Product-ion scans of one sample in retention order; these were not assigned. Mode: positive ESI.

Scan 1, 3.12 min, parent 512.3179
strong (>30%): 512.3173
medium (5-30%): 175.1192 271.1810 509.6880 219.0865 394.2438 229.1453 294.8823 227.1700 197.1360 291.0469 416.8856 244.8518 326.1753 181.1054
weak (<5%): 288.9604 433.9490 478.8462 246.1854 350.9724 255.9839 211.1527 453.9484 321.0129 322.2559 368.8850 461.9928 263.2115 428.9629 441.8251 495.3033 297.9582 342.9251

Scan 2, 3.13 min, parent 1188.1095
strong (>30%): 943.9945 267.1115 944.9995
medium (5-30%): 922.0220 889.7443 221.0836 687.9996 947.7087 946.0295 269.1714 580.5612 1051.9462 775.8769 269.1218 632.7962 954.5776 630.8835 799.4829 950.0428 599.9706 777.8671 824.7513 253.0872 268.1089 756.8290 817.7445 778.3065 559.6600 1142.0780 756.8757 865.2461
weak (<5%): 785.8439 694.5775 906.1510 1044.5867 862.9127

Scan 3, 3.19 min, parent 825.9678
strong (>30%): 825.9698
medium (5-30%): 690.1371 603.4977 250.8001 339.0728 268.1293 562.5234 450.6704 788.6816 526.0299 542.8099 543.2070 597.2274 693.7841 450.8626 686.2288 695.2631 305.0410 551.0359 672.8328 311.0007 337.8704 249.0683 583.1150 467.8653 393.9064 577.8412 693.9899 755.7184 714.7186 822.0664 755.9390
weak (<5%): 472.7826 476.1599 418.9621 422.6906

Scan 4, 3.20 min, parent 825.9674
strong (>30%): 825.9724
medium (5-30%): 602.1576 574.9863 652.9197 542.6722 400.1256 822.0248 304.1214 264.0601 267.1094 448.9140 337.9326 612.8621 507.0925 657.1599 497.2570 598.7783 506.8871 511.6753 822.0787 689.2057 240.1202 653.9565 640.8324 650.9055
weak (<5%): 500.2394 531.1834 505.0726 607.3898 602.5700 722.9918 439.9785 421.9384 550.0661 688.8679

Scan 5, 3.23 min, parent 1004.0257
strong (>30%): 943.9904
medium (5-30%): 426.3736 922.0123 944.9830 810.7211 433.8277 756.7881 685.4108 897.3046 850.7724 472.8743 487.0156 489.4968 658.8304 584.0059 792.6417 816.1188 679.7012 766.6998 769.9355 832.0317 883.9064 974.8504 811.9316 656.9686 694.0497 737.7988 750.8526 695.0657 746.6792 846.9440
weak (<5%): 687.6165 804.1315 658.6573 906.9429 844.8935

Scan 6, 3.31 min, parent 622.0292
strong (>30%): 622.0305
medium (5-30%): 213.1235 537.0021 181.1479 196.1580 491.2954 456.1267 225.0473 434.9824 491.1472 540.0269 414.8225 558.0128 295.1919 312.1944 396.9235 462.9796 351.9530 352.0125 386.9173 298.9450 398.9627 457.9228 584.8408 432.2923 455.9979 322.9711 363.9766 248.9878 563.2195 585.2840 569.2745 448.2368 263.1336 546.9285 324.9979

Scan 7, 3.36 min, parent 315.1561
strong (>30%): 315.1522 233.0676 313.1185 260.9621 254.1835 189.0405 251.0782 255.9907 293.1388 313.1896 174.0742 228.0569 249.1203 277.0988 295.2001 313.1594 184.0431 243.1293 262.1193 311.3842 287.1276 243.2376 218.1612 285.0461
medium (5-30%): 295.0603 197.1594

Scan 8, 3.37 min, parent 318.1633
strong (>30%): 219.1090 250.1215 218.1548 294.1412 295.1540 271.1458 277.0914 250.8562 301.2144 266.0974 229.0764 251.0689

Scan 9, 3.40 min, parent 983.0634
strong (>30%): 922.0060
medium (5-30%): 414.8372 745.3604 457.2576 480.4853 720.7381 422.8404 304.8861 670.0159 831.9359 761.7914 923.0485 529.6392 271.1617 565.9695 325.1758 834.9890 680.2431 652.7855 721.0534 887.1446 441.2902 731.9370 721.6418 748.8702 457.8634 790.0007 588.5349 635.8159 773.8727 732.0368 760.3577
weak (<5%): 924.0494 921.6151 779.7814 929.0366

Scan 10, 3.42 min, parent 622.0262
strong (>30%): 622.0231
medium (5-30%): 558.0275 353.1909 533.0560 441.9461 349.1066 213.1382 306.9020 477.0031 406.7768 399.9280 485.8048 227.1062 517.0702 457.9755 290.9961 343.1440 563.2714 244.1087 539.9958 504.7885 398.2308 474.6949 478.0021 387.1976 431.8138 525.9784 368.9733 373.9640 411.9858 520.8707 610.7587 462.7488 599.2248 290.9782 549.1332

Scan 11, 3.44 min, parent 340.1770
strong (>30%): 256.2696 338.1963 275.0265 337.1711 283.2155 337.6788 225.0948 315.6599 168.0828 331.0727 199.1047 316.1608 274.1819 338.3454 322.1871
medium (5-30%): 257.2683 321.1875

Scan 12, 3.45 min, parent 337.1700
strong (>30%): 233.0704 251.0869 205.0826 259.0839 218.0976 196.0885 315.1560 202.9471 285.1314 189.0459
medium (5-30%): 249.1161 243.1193 257.1036 211.0905 183.0757 213.0609 190.0610 240.1025 207.0559 237.0633 244.9760 292.1650 277.1402 275.9823 241.0987 243.0238

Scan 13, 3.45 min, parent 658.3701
strong (>30%): 658.3732
weak (<5%): 444.1788 584.2577 218.0141 261.1036 531.6342 329.8910 419.0393 556.8004 390.2142 484.2199 473.2183 405.0699 487.0171 390.9021 331.1145 330.0603 416.1808 464.2937 283.0037 615.9309 655.1106 430.8452

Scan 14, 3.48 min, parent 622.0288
strong (>30%): 622.0328
medium (5-30%): 456.0032 539.1866 342.9723 316.8827 540.0020 558.0074 540.0332 476.8573 489.4853 558.1823 333.8845 537.2576 457.1194 325.0078 412.0421 322.2162 233.1205 539.3569 563.3497 447.9705 437.8195 557.9065 411.1753 489.9240 383.0798 427.9927 415.9680 246.1217 329.1872 613.2134 174.0967 337.1960 285.1159 362.0822 341.1246

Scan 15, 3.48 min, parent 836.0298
strong (>30%): 808.0002 836.0219 808.9951
medium (5-30%): 299.0540 414.1810 648.2610 635.2365 630.9196 499.9557 646.8190 606.6799 488.4020 521.4738 543.1093 667.0599 435.8621 606.8126 478.8486 608.8762 528.8683 609.8115 473.9489 418.8545 694.6107 453.1286 659.7770 561.7890 628.9584 719.7952 469.9008 646.4321 721.8990 498.3132 501.9952 619.9625 554.2615

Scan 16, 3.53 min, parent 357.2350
strong (>30%): 216.1276 202.1099 217.1271 339.2346 245.9888 331.2092
medium (5-30%): 337.6714 247.2471 215.1407 220.0287 337.1645 192.9879 263.9948 211.0760 332.2157 293.1028 303.1014 298.1433 241.0063 301.1185 211.1416

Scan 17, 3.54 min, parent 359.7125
strong (>30%): 216.1229 202.1103
medium (5-30%): 323.2317 315.1522 245.1467 299.2363 332.2174 331.2217 217.1266 301.1210 324.2089 203.1125 337.1695 227.1383 229.0791 201.1269 243.1390 299.0366 242.1928 287.1407 317.9930 232.0758 309.0791 233.0679 233.0334 227.1134 341.2344 240.1064

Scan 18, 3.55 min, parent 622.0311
strong (>30%): 622.0309
medium (5-30%): 540.0069 262.8853 277.0556 519.8055 272.0416 560.0137 264.9500 478.0050 474.7098 400.1099 416.8605 326.9537 173.0274 397.0875 384.8923 301.1231 450.7045 526.9051 230.8936 565.2587 298.1663 330.2515 434.3276 442.0790 447.2599 458.7756 473.1938 415.9793 450.0082 434.9486 346.0241 431.9933
weak (<5%): 368.1119

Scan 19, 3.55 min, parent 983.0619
strong (>30%): 922.0100 923.0455
medium (5-30%): 535.6974 568.8367 850.1215 753.9559 674.8648 759.4849 239.0879 474.9962 748.2368 607.5353 425.0626 707.2690 219.1111 479.8296 747.0062 648.2018 543.0423 772.7145 659.2280 504.1159 654.7062 910.1589 808.1384 816.7677 852.9128 280.0424 266.1400 686.8737 669.3878 919.5300 943.9980 826.9431 548.8598 677.9703

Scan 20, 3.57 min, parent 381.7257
strong (>30%): 359.6901 262.1253 359.1939 365.1454 324.1221 226.1203 218.1028 273.0860 239.1458 298.9724 336.0453 188.0888 300.9388 222.1123 224.8669 349.2226 173.0200 371.2264 284.1337 234.0757 363.1940 283.1521 328.1706 291.1402 251.1268 277.0938 305.0768
medium (5-30%): 339.2253 303.1137

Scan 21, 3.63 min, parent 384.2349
strong (>30%): 205.1291 183.1501
medium (5-30%): 184.1547 367.2262 368.2381 352.0158 295.0878 328.2200 211.0416 302.9526 310.9444 178.1148 195.0754 315.1221
weak (<5%): 358.9121 210.1488 213.0036 230.1102 349.1411 293.1708 302.1508 351.1188 349.0172 201.0714 202.1808 313.9065

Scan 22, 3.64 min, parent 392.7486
strong (>30%): 213.1422 251.9340 269.0448 241.0862 285.1760 248.0840 331.1409 317.0971 311.1745 296.9416 208.0895 261.1050 296.1328 359.1588 249.1855 268.0960 255.1093 287.1402 264.9252 267.1699 225.0873 292.1396 231.1027 350.1768

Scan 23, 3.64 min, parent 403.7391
strong (>30%): 381.1964 262.1266 219.1065 218.0985 223.1414
medium (5-30%): 381.6876 306.1512 366.1480 383.1889 225.0579 346.1863 227.1086 269.9671 221.1180 251.0767 199.0644 393.1866 298.1962 235.1189 189.0972 184.0916 210.0529 341.0667 284.1427 314.0059

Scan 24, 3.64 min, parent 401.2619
strong (>30%): 381.1948 399.1667 398.1717
medium (5-30%): 218.1044 363.2418 315.1542 382.1967 328.1644 221.1347 381.6893 391.1997 205.1348 341.2343 205.0358 393.2326 247.0802 331.1652 364.8544 259.0916 349.1757 309.1804 383.1494 233.0136 229.0802 353.2221

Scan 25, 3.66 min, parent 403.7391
strong (>30%): 262.1254 315.1589 223.1295 282.0935 234.0647 370.9621 365.1433 287.1425 383.8508 353.1793 270.1706 282.8765 358.2021 371.2347 381.1918 383.2388 221.1074 369.9993 316.9873
medium (5-30%): 391.1657 402.1073 298.6915 258.1059

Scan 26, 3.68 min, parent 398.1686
strong (>30%): 398.1676
medium (5-30%): 242.1507 215.1559 175.1233 332.2258 205.0437 289.9079 396.2031
weak (<5%): 249.1583 214.1506 295.0096 356.1392 396.1379 299.1332 268.0085 348.1277 395.3532 247.9316 332.1335 360.7104 355.2304 251.9417 339.1561 306.9482 366.2397

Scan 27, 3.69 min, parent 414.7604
strong (>30%): 339.2337 239.9305 232.1258 229.0800 222.1500 292.9426 212.9863 235.1310 305.1217 352.1673 350.1094 374.1057 186.9248 213.1566 233.0861 237.0954 379.1723 252.1076 310.9095 191.1442 225.0859 391.1935 228.1220 338.1247 399.0012 245.9404 331.2684 372.9580
medium (5-30%): 234.9911 327.0531

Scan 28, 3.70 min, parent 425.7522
strong (>30%): 262.1208 303.1449 233.0755 247.0193 227.1006 199.0899 385.7271 215.1376 183.0777 350.6825 403.2051 257.1020 347.1436 327.2055 393.1989 381.1543 277.0947 381.6919 388.1800 249.1119 403.7160

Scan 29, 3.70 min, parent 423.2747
strong (>30%): 403.2075 277.0921 284.1378 235.1355 335.1789 391.2011 231.0694 381.1971 344.9868 249.1156 347.1478 295.0919 372.2382
medium (5-30%): 276.9471 378.1436 291.2010 283.0298 261.1284 309.1002 380.0388 219.0800 301.1544 421.1544 385.0380 404.2018 284.1726 395.1560 216.9558 334.1938 409.1745 243.1074 331.1283 334.0007 295.1590 327.1122

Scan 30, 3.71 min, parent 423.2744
strong (>30%): 403.1995 223.1518 267.0566 275.0813 350.6850 339.1631 402.1510 282.1461 400.8314 177.1125 237.1069 345.0386 236.1261 320.9053 265.2694 327.1220 331.0149 352.8731 364.8501 258.0998 378.3542 360.9975 397.2507 374.9950 243.1288 277.1017 332.1362 305.1084 263.1404 243.0196 260.1663 321.0429 261.1264 331.1614

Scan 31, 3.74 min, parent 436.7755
strong (>30%): 385.6822 346.1585 278.0114 232.1021 365.1673 268.9470 270.9962 298.1037 269.0579 325.0312 327.1901 372.1350 415.2586 177.1102 392.1261 361.1882 316.1519 288.8719 183.1562 272.8861 355.1494 254.9470 435.1967 276.9889 349.1866 419.0443 391.0805 403.1931 343.1250

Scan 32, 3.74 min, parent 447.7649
strong (>30%): 262.1217 316.9916 199.1193 388.2117 354.2166 331.1837 282.9555 266.1630 391.1983 425.2178 431.7274 218.1052 371.2301 273.9307 329.2116 205.1281

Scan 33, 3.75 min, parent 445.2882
strong (>30%): 217.1080 331.2188 217.1280 196.0853 437.2277 296.9592 255.0145 321.1252 251.0837 262.1234 284.1485 359.9225 425.2120 177.1140 383.3326 392.1646 424.1953 313.2271 275.1784 302.9663 277.1006 265.1629 310.9756 350.8647 269.1929 308.1635

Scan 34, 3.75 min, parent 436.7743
strong (>30%): 260.9820 235.0843 326.0579 345.1851 364.6703 233.0797 314.8878 214.0708 364.9735 382.9384 376.8939 416.9499 187.0240 419.2112 285.1108 342.1993 303.1035 390.1370 340.9473 382.2782 391.1868 311.1536 419.8113 306.0807 432.2041

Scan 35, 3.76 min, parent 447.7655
strong (>30%): 419.2337 221.1397 177.1069 391.1972 196.0845 425.2178 305.1546 284.1744 280.1189 375.1890 315.0809 338.2417 429.2182 199.0943 266.1803 301.0648 376.9481 352.9323 426.2275 335.1195 354.2305 252.0880 251.0766 353.2441 384.1950

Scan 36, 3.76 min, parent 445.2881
strong (>30%): 331.1763 231.0433 403.7028 375.2003 197.0942 284.1429 419.2243 237.0806 410.7202 270.9390 281.0126 361.0667 289.0876 285.1888 288.8442 322.9034 265.1559 425.2212 442.9455 248.9604
medium (5-30%): 207.0943 260.9691 276.1767 326.9292

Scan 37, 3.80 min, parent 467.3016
strong (>30%): 252.1357 237.0966 321.1158 241.1234 177.1135 347.0994 196.0896 418.7372 447.2275 297.0251 244.0174 391.1931 435.2216 249.1166 375.1998 331.2339 340.2254 199.0998 347.1653 195.1246 465.2709 277.1101 201.1109 403.2083 314.2029 447.7539 294.1927 261.1255 320.1217 190.0644

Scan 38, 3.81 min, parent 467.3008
strong (>30%): 340.0268 407.0565 314.9886 394.2206 252.9332 331.1782 314.9548 425.0442 392.0552 308.0216 332.2195 391.1833 435.2178 449.0247 297.0314 353.1287 407.1737 282.1797 447.1010 290.9636 467.2949 420.1114 429.0982 443.0062 406.1341

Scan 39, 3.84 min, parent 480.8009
strong (>30%): 359.6949 253.1089 225.0392 330.9782 269.1649 337.9115 297.9517 334.2194 373.7933 177.1105 296.9803 329.1723 391.6619 316.9957 423.1624 296.9492 375.1863 363.0545 361.1374 397.9337 354.9764 351.0252 321.0991 370.8246 239.1136 479.2608 337.1199

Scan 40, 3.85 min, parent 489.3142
strong (>30%): 349.1843 469.7634 265.1564 304.9334 284.1326 311.0207 383.0115 371.0657 437.2370 376.1892 321.1243 370.8705 208.1214 411.1223 454.1985 436.9413 297.0675 189.0547 469.2630 277.0099 431.2276 372.2293 345.8743 298.1455 253.1532

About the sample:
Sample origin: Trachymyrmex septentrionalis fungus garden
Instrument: maXis
Method: C18 reversed phase, ESI, maXis Q-TOF
Material: fungus garden
Extract: dichloromethane/methanol
Dataset: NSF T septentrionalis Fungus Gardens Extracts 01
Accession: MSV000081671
